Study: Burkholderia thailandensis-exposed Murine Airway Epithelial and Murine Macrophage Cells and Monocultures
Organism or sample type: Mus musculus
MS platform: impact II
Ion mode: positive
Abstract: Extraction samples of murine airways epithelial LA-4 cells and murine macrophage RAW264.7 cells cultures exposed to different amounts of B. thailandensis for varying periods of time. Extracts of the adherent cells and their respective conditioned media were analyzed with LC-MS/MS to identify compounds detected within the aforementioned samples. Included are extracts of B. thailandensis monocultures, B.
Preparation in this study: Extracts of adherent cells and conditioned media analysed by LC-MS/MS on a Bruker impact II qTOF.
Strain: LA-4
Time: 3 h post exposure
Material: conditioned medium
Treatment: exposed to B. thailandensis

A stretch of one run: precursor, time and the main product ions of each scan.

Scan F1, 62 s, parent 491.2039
strong (>30%): 160.043
medium (5-30%): 114.038 144.066 162.077 176.071 217.065 271.130 289.140 307.151 491.202

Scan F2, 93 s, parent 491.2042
strong (>30%): 160.043
medium (5-30%): 114.038 144.066 162.077 176.071 217.064 271.129 289.140 307.150 491.201

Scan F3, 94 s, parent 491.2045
strong (>30%): 160.043
medium (5-30%): 114.038 144.066 162.077 176.072 217.065 271.130 289.141 307.152 491.202

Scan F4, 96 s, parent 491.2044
strong (>30%): 160.043
medium (5-30%): 114.038 144.066 162.077 176.071 217.065 271.129 289.140 307.151 491.201

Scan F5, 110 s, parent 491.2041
strong (>30%): 160.043
medium (5-30%): 114.038 144.066 162.077 176.071 217.065 271.129 289.140 307.151 491.202

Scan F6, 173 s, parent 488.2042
strong (>30%): 160.043
medium (5-30%): 84.044 114.038 176.072 217.064 318.129 337.141 480.230
weak (<5%): 193.097

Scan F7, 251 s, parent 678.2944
strong (>30%): 147.092 678.289
medium (5-30%): 359.101

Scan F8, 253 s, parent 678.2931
strong (>30%): 147.092 678.290
medium (5-30%): 359.101

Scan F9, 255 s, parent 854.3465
strong (>30%): 147.092 353.117 359.101 678.290
medium (5-30%): 160.043 309.127 635.768

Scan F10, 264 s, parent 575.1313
strong (>30%): 151.984 160.043 176.071 217.065 220.043 241.032 416.095 575.129
medium (5-30%): 114.038 122.027

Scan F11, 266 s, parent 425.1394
strong (>30%): 160.043
medium (5-30%): 91.055 114.037 176.071 202.033 217.065 335.105 425.138

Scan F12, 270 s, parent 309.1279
strong (>30%): 91.055 128.053 174.059 309.127
medium (5-30%): 87.027 100.040 129.056 136.076 177.103 263.121

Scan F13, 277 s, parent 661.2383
strong (>30%): 174.059 309.127
medium (5-30%): 128.054 177.103 353.117

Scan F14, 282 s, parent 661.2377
strong (>30%): 174.059 309.127
medium (5-30%): 128.053 160.043 177.103 263.123 353.118

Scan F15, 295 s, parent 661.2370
strong (>30%): 174.059 309.128
medium (5-30%): 128.053 160.044 177.103 263.122 353.118
weak (<5%): 136.076 311.128

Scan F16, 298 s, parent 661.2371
strong (>30%): 174.059 309.127
medium (5-30%): 128.053 136.076 160.043 177.103 263.122 353.117
weak (<5%): 311.126

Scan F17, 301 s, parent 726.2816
strong (>30%): 160.043 174.059 309.127 353.117
medium (5-30%): 116.071 128.053 177.103 217.065 253.132 375.099

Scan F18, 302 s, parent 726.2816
strong (>30%): 160.043 174.059 309.128 353.117
medium (5-30%): 116.071 128.053 177.103 217.065 263.122 374.172

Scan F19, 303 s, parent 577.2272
strong (>30%): 160.043
medium (5-30%): 114.037 163.108 176.071 217.065 335.108 338.170 416.096 577.227

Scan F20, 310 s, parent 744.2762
strong (>30%): 160.043 176.071
medium (5-30%): 161.046 162.078 335.107 338.171 410.138

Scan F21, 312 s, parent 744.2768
strong (>30%): 160.043 176.071
medium (5-30%): 162.077 335.107 410.140
weak (<5%): 337.140

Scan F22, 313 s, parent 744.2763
strong (>30%): 160.043 176.071
medium (5-30%): 162.077 335.107 338.173
weak (<5%): 577.226

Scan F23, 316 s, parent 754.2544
strong (>30%): 160.043 355.064 577.225
medium (5-30%): 176.071 217.064 335.107 338.172
weak (<5%): 114.037

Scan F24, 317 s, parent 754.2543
strong (>30%): 160.043 355.064 577.224
medium (5-30%): 162.077 176.072 217.064 261.022 335.107 338.171
weak (<5%): 114.038

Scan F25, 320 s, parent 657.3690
strong (>30%): 657.367
medium (5-30%): 160.043
weak (<5%): 176.072 355.066

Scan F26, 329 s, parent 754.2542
strong (>30%): 160.043 355.064
medium (5-30%): 162.076 176.071 217.065 261.022 335.106 337.140 577.224 658.276

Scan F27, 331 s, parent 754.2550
strong (>30%): 160.043 355.064
medium (5-30%): 162.077 176.071 261.022 335.106 337.140 577.225 658.275
weak (<5%): 217.065

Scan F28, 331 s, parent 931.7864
strong (>30%): 355.064
medium (5-30%): 160.043 577.225 658.275

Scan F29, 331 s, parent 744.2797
strong (>30%): 160.043 176.071
medium (5-30%): 162.077 355.064 741.387
weak (<5%): 114.038

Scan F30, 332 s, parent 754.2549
strong (>30%): 160.043 355.064
medium (5-30%): 162.077 176.071 217.065 261.022 335.106 337.139 577.225 658.275

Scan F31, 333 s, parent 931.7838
strong (>30%): 355.064
medium (5-30%): 160.043 577.225
weak (<5%): 658.275

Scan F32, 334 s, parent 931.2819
strong (>30%): 355.064
medium (5-30%): 160.043 577.225 658.275

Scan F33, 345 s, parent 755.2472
strong (>30%): 311.137 355.064 389.114
medium (5-30%): 160.043 577.224 731.332
weak (<5%): 176.071 230.080

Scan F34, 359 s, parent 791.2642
strong (>30%): 160.043 367.133 425.137
medium (5-30%): 176.072 217.064 335.106

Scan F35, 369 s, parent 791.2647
strong (>30%): 160.043 367.133 425.138
medium (5-30%): 176.072 217.065 220.044 266.102 335.106

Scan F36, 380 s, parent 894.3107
strong (>30%): 160.043 367.132
medium (5-30%): 90.055 217.065 309.127 335.106 353.115

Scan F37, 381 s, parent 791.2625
strong (>30%): 160.042 367.131 425.136
medium (5-30%): 176.071 217.064 220.042 266.103 335.105

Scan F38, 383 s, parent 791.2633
strong (>30%): 160.043 367.131 425.136
medium (5-30%): 176.071 217.064 220.042 266.101 335.105

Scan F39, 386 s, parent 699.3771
strong (>30%): 160.042 367.132 699.374
medium (5-30%): 89.060

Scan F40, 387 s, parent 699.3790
strong (>30%): 160.043 367.132 699.375
weak (<5%): 89.060

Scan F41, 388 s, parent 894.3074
strong (>30%): 160.043 367.132
medium (5-30%): 90.055 217.064 335.105 353.117
weak (<5%): 174.058 232.065

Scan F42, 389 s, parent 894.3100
strong (>30%): 160.043 367.132
medium (5-30%): 217.064 335.106 353.117
weak (<5%): 90.055 174.059 232.064

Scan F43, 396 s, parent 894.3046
strong (>30%): 160.043 367.132
medium (5-30%): 90.055 217.064 335.106 353.116

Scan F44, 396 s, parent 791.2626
strong (>30%): 160.043 425.137
medium (5-30%): 148.061 161.046 176.071 217.065 220.043 266.103 335.107 367.133

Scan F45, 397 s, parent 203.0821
strong (>30%): 91.054 134.019 203.081
medium (5-30%): 157.077

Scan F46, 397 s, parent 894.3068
strong (>30%): 160.043 367.132
medium (5-30%): 90.055 217.064 335.107 353.118

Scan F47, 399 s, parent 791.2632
strong (>30%): 160.043 425.137
medium (5-30%): 176.071 217.064 220.043 266.102 335.106 367.132
weak (<5%): 114.037

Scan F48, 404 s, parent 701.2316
strong (>30%): 160.043 367.132
medium (5-30%): 90.055 208.097 217.064 220.043 335.106 368.136
weak (<5%): 234.059

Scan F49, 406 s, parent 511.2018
strong (>30%): 160.076 176.071
medium (5-30%): 177.103 217.065 352.165 511.198
weak (<5%): 234.124

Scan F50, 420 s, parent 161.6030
strong (>30%): 114.038 160.043
medium (5-30%): 87.027 116.033

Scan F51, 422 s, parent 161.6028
strong (>30%): 114.038 160.043
medium (5-30%): 87.026

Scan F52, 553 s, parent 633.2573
strong (>30%): 299.139 633.253
medium (5-30%): 255.114 286.131 327.134
weak (<5%): 283.108 427.151

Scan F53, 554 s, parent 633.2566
strong (>30%): 299.140 633.255
medium (5-30%): 255.114 286.132 327.134

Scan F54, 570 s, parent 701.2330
strong (>30%): 160.043 186.059 203.085 321.127 367.132 701.228
medium (5-30%): 114.038 187.087 217.065 309.127

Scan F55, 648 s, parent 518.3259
strong (>30%): 104.108 184.074 518.323
medium (5-30%): 125.001
weak (<5%): 516.305

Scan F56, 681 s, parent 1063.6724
strong (>30%): 104.108 184.074 520.340 544.341 1063.670
medium (5-30%): 502.329

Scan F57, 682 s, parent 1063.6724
strong (>30%): 104.108 184.074 520.340 544.340 1063.670
medium (5-30%): 502.329 526.329

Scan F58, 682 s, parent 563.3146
strong (>30%): 104.108 507.249 563.313
medium (5-30%): 146.983
weak (<5%): 343.196

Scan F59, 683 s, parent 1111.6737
strong (>30%): 104.107 184.074 544.339 568.339 1111.668
medium (5-30%): 185.077 526.328 545.342 550.329
weak (<5%): 105.111

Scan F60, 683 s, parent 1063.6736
strong (>30%): 104.107 184.074 520.339 544.339 1063.667
weak (<5%): 502.329
